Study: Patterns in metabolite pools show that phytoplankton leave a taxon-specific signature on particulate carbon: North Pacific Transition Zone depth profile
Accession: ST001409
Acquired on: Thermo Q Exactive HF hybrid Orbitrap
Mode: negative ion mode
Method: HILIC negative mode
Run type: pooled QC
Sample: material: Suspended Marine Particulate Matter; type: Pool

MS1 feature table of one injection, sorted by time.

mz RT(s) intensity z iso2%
140.071 590 7.2e4 - -
61.027 591 2.0e5 - -
256.087 591 8.7e4 - -
92.959 592 4.7e5 - -
61.002 593 2.1e5 - -
138.859 593 2.0e5 - -
232.925 593 6.3e4 - -
173.045 593 6.2e4 - -
60.948 594 2.0e5 - -
61.036 594 1.4e5 - -
210.932 594 1.1e5 - -
214.937 594 8.5e4 - -
249.058 594 7.7e4 - -
76.969 594 6.9e4 - -
152.995 595 3.1e5 - -
247.061 595 2.2e5 - -
127.050 595 1.5e5 - -
248.925 595 6.8e4 - -
341.978 595 6.1e4 - -
212.940 596 1.4e5 - -
72.992 596 1.1e5 - -
168.916 596 8.9e4 - -
120.954 596 7.9e4 - -
120.056 597 1.1e5 - -
93.960 597 8.5e4 - -
60.975 597 8.3e4 - -
128.035 597 7.4e4 - -
61.009 598 1.1e5 - -
250.050 598 7.5e4 - -
114.019 599 6.7e4 - -
156.911 599 4.5e4 - -
126.935 599 4.5e4 - -
304.016 600 9.0e4 - -
188.880 600 6.2e4 - -
199.805 600 5.4e4 - -
206.846 600 4.7e4 - -
133.886 601 2.7e5 - -
96.921 601 1.4e5 - -
130.040 601 1.2e5 - -
170.913 601 6.0e4 - -
131.035 602 1.5e5 - -
212.948 603 9.8e4 - -
217.048 604 2.9e5 - -
156.997 604 6.4e4 - -
61.010 604 5.6e4 - -
195.811 605 6.0e4 - -
61.017 606 1.8e5 - -
96.921 607 1.3e5 - -
248.925 607 5.7e4 - -
140.071 607 4.6e4 - -
219.046 608 9.1e4 - -
186.882 608 4.4e4 - -
60.870 609 2.0e5 - -
99.969 609 1.8e5 - -
194.804 609 1.5e5 - -
118.903 609 1.0e5 - -
97.019 610 4.7e4 - -
181.071 610 4.6e4 - -
94.956 611 1.4e5 - -
137.940 611 7.1e4 - -
187.097 611 5.7e4 - -
171.067 612 1.1e5 - -
118.040 612 1.0e5 - -
159.067 612 8.1e4 - -
110.035 612 6.7e4 - -
161.046 612 4.0e4 - -
145.051 612 3.7e5 - -
132.056 612 3.6e5 - -
60.967 612 3.3e5 - -
131.036 612 2.4e5 - -
227.557 612 1.7e5 - -
96.921 612 1.6e5 - -
128.900 612 1.6e5 - -
121.051 612 1.4e5 - -
107.024 612 1.4e5 - -
130.040 612 1.2e5 - -
133.051 612 1.2e5 - -
186.078 612 1.2e5 - -
136.051 612 1.2e5 - -
163.062 612 1.1e5 - -
148.051 612 1.0e5 - -
157.051 612 9.3e4 - -
122.035 612 8.7e4 - -
65.013 612 7.9e4 - -
147.067 612 7.1e4 - -
250.050 612 5.9e4 - -
81.045 612 5.1e4 - -
196.801 613 1.2e5 - -
60.957 614 6.8e4 - -
341.978 614 5.1e4 - -
100.970 615 1.2e5 - -
97.215 615 4.2e4 - -
96.723 616 4.1e4 - -
188.880 616 3.9e4 - -
60.983 617 2.2e5 - -
168.050 617 4.2e4 - -
173.828 617 3.6e4 - -
110.898 617 2.7e4 - -
289.070 618 3.0e5 - -
291.067 618 1.1e5 - -
244.986 618 3.5e4 - -
197.068 620 4.0e4 - -
140.071 620 3.7e4 - -
61.009 620 3.7e4 - -
198.060 620 3.1e4 - -
227.561 621 6.0e4 - -
417.181 621 3.9e4 - -
339.981 621 3.2e4 - -
97.975 621 2.8e4 - -
61.036 622 4.9e4 - -
160.896 622 2.8e4 - -
156.911 622 2.7e4 - -
107.043 623 9.3e4 - -
121.051 623 8.8e4 - -
171.067 623 8.7e4 - -
95.024 623 7.0e4 - -
65.997 623 6.4e4 - -
143.045 623 5.5e4 - -
172.028 623 5.2e4 - -
86.024 623 5.1e4 - -
108.019 623 5.1e4 - -
150.067 623 5.0e4 - -
82.029 623 5.0e4 - -
125.035 623 4.9e4 - -
96.008 623 4.0e4 - -
108.901 623 3.6e4 - -
129.091 623 3.5e4 - -
82.040 623 3.4e4 - -
116.917 623 3.1e4 - -
60.870 623 1.2e5 - -
131.035 623 1.2e5 - -
120.056 623 1.1e5 - -
90.009 623 5.2e4 - -
186.078 623 4.6e4 - -
121.040 623 2.6e4 - -
139.006 623 2.5e4 - -
133.040 623 2.2e4 - -
170.913 624 3.2e4 - -
327.121 625 4.1e4 - -
116.928 626 3.5e4 - -
84.990 626 3.2e4 - -
162.838 626 2.7e4 - -
98.984 626 1.9e4 - -
96.921 627 1.3e5 - -
111.926 628 1.9e5 - -
208.934 628 2.9e4 - -
147.029 628 2.5e4 - -
61.998 628 2.1e4 - -
187.061 629 1.7e5 - -
175.062 629 2.9e4 - -
159.905 629 2.9e4 - -
151.039 629 2.5e4 - -
185.045 629 2.2e4 - -
200.931 630 3.9e4 - -
180.989 630 1.9e4 - -
344.980 631 2.4e4 - -
100.003 631 2.0e4 - -
60.870 632 6.4e4 - -
65.997 632 3.2e4 - -
128.034 632 2.9e4 - -
188.879 634 2.6e4 - -
168.916 634 2.2e4 - -
61.036 634 3.0e4 - -
97.018 634 2.7e4 - -
206.846 634 2.0e4 - -
198.799 635 2.1e4 - -
78.918 636 4.0e5 - -
677.000 636 2.9e4 - -
160.028 637 2.8e4 - -
208.935 637 2.2e4 - -
123.948 638 4.0e5 - -
80.974 638 2.9e5 - -
61.001 639 8.4e4 - -
327.121 639 3.4e4 - -
380.490 639 3.1e4 - -
60.983 640 9.7e4 - -
167.013 640 8.3e4 - -
95.985 640 2.7e4 - -
110.898 640 2.7e4 - -
137.035 640 2.0e4 - -
154.017 641 2.0e5 - -
82.971 641 1.4e5 - -
512.000 641 3.5e4 - -
233.155 643 2.7e4 - -
139.006 643 1.5e4 - -
114.925 644 3.9e4 - -
521.985 644 3.0e4 - -
198.934 644 2.6e4 - -
182.943 644 2.3e4 - -
639.668 644 2.1e4 - -
131.998 644 2.0e4 - -
489.991 644 1.9e4 - -
61.027 645 1.8e4 - -
93.008 646 3.3e4 - -
167.021 646 3.1e4 - -
128.034 646 2.3e4 - -
110.024 646 1.9e4 - -
286.107 646 5.3e4 - -
60.957 646 1.9e4 - -
245.044 647 2.9e5 - -
121.051 647 3.3e4 - -
148.051 647 2.5e4 - -
111.019 647 2.4e4 - -
163.062 647 2.3e4 - -
98.983 647 1.6e4 - -
62.996 648 3.0e5 - -
547.488 648 3.5e4 - -
648.502 648 3.3e4 - -
284.956 648 2.7e4 - -
99.925 648 2.2e4 - -
319.242 649 2.9e4 - -
533.663 649 2.7e4 - -
554.657 649 2.4e4 - -
236.114 649 2.3e4 - -
466.984 650 2.0e5 - -
405.993 650 7.4e4 - -
468.982 650 5.6e4 - -
676.002 650 5.5e4 - -
211.082 650 3.9e4 - -
107.024 650 3.5e4 - -
122.035 650 3.2e4 - -
172.028 650 2.3e4 - -
68.013 650 2.3e4 - -
100.003 650 2.1e4 - -
65.013 650 2.0e4 - -
151.039 650 1.8e4 - -
115.014 650 1.7e4 - -
206.846 650 1.4e4 - -
231.953 651 6.7e4 - -
275.481 651 6.1e4 - -
587.996 651 4.4e4 - -
446.654 651 2.8e4 - -
63.991 651 2.4e4 - -
162.893 651 2.3e4 - -
186.078 651 2.1e4 - -
112.985 652 2.8e5 - -
357.483 652 2.9e4 - -
444.657 652 2.7e4 - -
300.984 653 7.9e4 - -
333.478 653 5.9e4 - -
194.976 653 3.7e4 - -
694.336 653 2.7e4 - -
68.995 653 2.4e4 - -
410.653 653 2.3e4 - -
780.012 653 2.2e4 - -
119.985 653 1.5e4 - -
135.029 654 2.4e5 - -
458.997 654 1.1e5 - -
413.981 654 6.6e4 - -
201.967 654 3.4e4 - -
486.497 654 3.4e4 - -
356.484 654 3.0e4 - -
355.485 654 2.7e4 - -
163.043 654 2.5e4 - -
358.481 654 2.5e4 - -
623.499 654 2.0e4 - -
72.954 654 1.3e4 - -
409.987 655 3.8e5 - -
252.974 655 1.7e5 - -
130.956 655 1.0e5 - -
385.483 655 9.6e4 - -
180.946 655 8.2e4 - -
516.659 655 7.6e4 - -
233.950 655 5.9e4 - -
642.331 655 5.2e4 - -
128.932 655 4.6e4 - -
132.953 655 4.3e4 - -
428.986 655 4.2e4 - -
647.503 655 3.7e4 - -
606.329 655 3.4e4 - -
429.652 655 3.2e4 - -
462.492 655 3.0e4 - -
821.006 655 2.7e4 - -
174.045 655 2.5e4 - -
624.661 655 2.2e4 - -
150.860 655 2.0e4 - -
625.495 655 1.8e4 - -
460.994 656 4.3e5 - -
199.970 656 3.5e5 - -
327.487 656 3.4e5 - -
836.011 656 2.2e5 1 -
411.984 656 2.2e5 - -
490.491 656 2.1e5 - -
178.949 656 1.5e5 - -
438.486 656 1.2e5 - -
497.660 656 1.2e5 - -
176.952 656 1.2e5 - -
594.500 656 1.1e5 - -
835.012 656 6.7e4 3 -
406.991 656 5.4e4 - -
551.995 656 5.2e4 - -
803.338 656 5.1e4 - -
345.131 656 5.1e4 - -
277.479 656 4.7e4 - -
501.655 656 4.7e4 - -
274.483 656 4.5e4 - -
755.506 656 3.9e4 - -
426.324 656 3.7e4 - -
800.008 656 3.3e4 - -
143.969 656 3.1e4 - -
467.983 656 3.0e4 - -
247.981 656 2.6e4 - -
131.998 656 1.5e4 - -
299.986 657 3.8e5 - -
357.982 657 3.3e5 - -
383.485 657 2.7e5 - -
305.977 657 2.7e5 - -
515.994 657 2.5e5 - -
488.493 657 2.1e5 - -
622.999 657 2.1e5 - -
436.489 657 2.0e5 - -
353.988 657 2.0e5 - -
410.985 657 1.9e5 - -
597.496 657 1.8e5 - -
384.484 657 1.6e5 - -
302.981 657 1.5e5 - -
146.966 657 1.4e5 - -
783.007 657 1.2e5 - -
543.494 657 1.2e5 - -
542.495 657 1.2e5 - -
514.995 657 1.1e5 - -
626.993 657 1.0e5 1 22
500.989 657 7.9e4 - -
439.484 657 7.4e4 1 -
658.668 657 7.2e4 - -
703.503 657 6.6e4 - -
800.676 657 6.3e4 - -
380.490 657 6.3e4 - -
834.014 657 6.3e4 - -
756.506 657 6.2e4 - -
842.002 657 5.3e4 - -
802.673 657 5.3e4 - -
329.982 657 5.3e4 - -
754.508 657 4.8e4 - -
433.493 657 4.8e4 - -
730.670 657 4.6e4 3 -
705.499 657 4.6e4 1 58
229.956 657 4.4e4 - -
386.481 657 4.4e4 - -
550.663 657 4.0e4 - -
698.663 657 3.9e4 - -
702.505 657 3.8e4 - -
641.665 657 3.7e4 - -
819.009 657 3.7e4 - -
129.940 657 3.6e4 - -
607.660 657 3.6e4 - -
481.990 657 3.5e4 - -
839.505 657 3.3e4 - -
764.008 657 3.3e4 - -
837.509 657 3.2e4 - -
595.997 657 3.0e4 - -
675.669 657 2.8e4 - -
331.979 657 2.7e4 - -
818.343 657 2.7e4 - -
482.654 657 2.6e4 - -
425.657 657 2.6e4 - -
286.953 657 2.4e4 - -
642.997 657 2.3e4 - -
699.327 657 2.2e4 - -
539.500 657 2.0e4 - -
415.978 657 2.0e4 - -
106.922 658 4.6e5 - -
331.481 658 4.0e5 - -
461.992 658 2.8e5 - -
838.008 658 2.8e5 1 56
407.990 658 2.7e5 - -
408.988 658 2.0e5 - -
596.497 658 2.0e5 - -
694.003 658 1.9e5 1 75
491.489 658 1.8e5 - -
622.000 658 1.7e5 - -
694.669 658 1.7e5 1 81
110.916 658 1.7e5 - -
695.334 658 1.6e5 - -
838.673 658 1.6e5 3 -
332.479 658 1.6e5 - -
785.005 658 1.4e5 1 42
677.001 658 1.4e5 1 -
498.992 658 1.4e5 - -
499.657 658 1.4e5 - -
569.995 658 1.3e5 - -
625.995 658 1.3e5 - -
570.994 658 1.3e5 - -
621.002 658 1.2e5 - -
513.996 658 1.2e5 - -
352.990 658 1.2e5 - -
599.493 658 1.1e5 1 -
693.337 658 1.1e5 - -
492.488 658 1.1e5 - -
487.495 658 1.0e5 - -
541.497 658 1.0e5 - -
571.993 658 1.0e5 - -
730.004 658 9.8e4 1 83
697.332 658 9.1e4 - -
551.330 658 9.0e4 - -
545.491 658 8.6e4 1 -
276.480 658 7.9e4 - -
767.337 658 7.9e4 - -
757.503 658 7.8e4 1 41
783.673 658 7.3e4 3 -
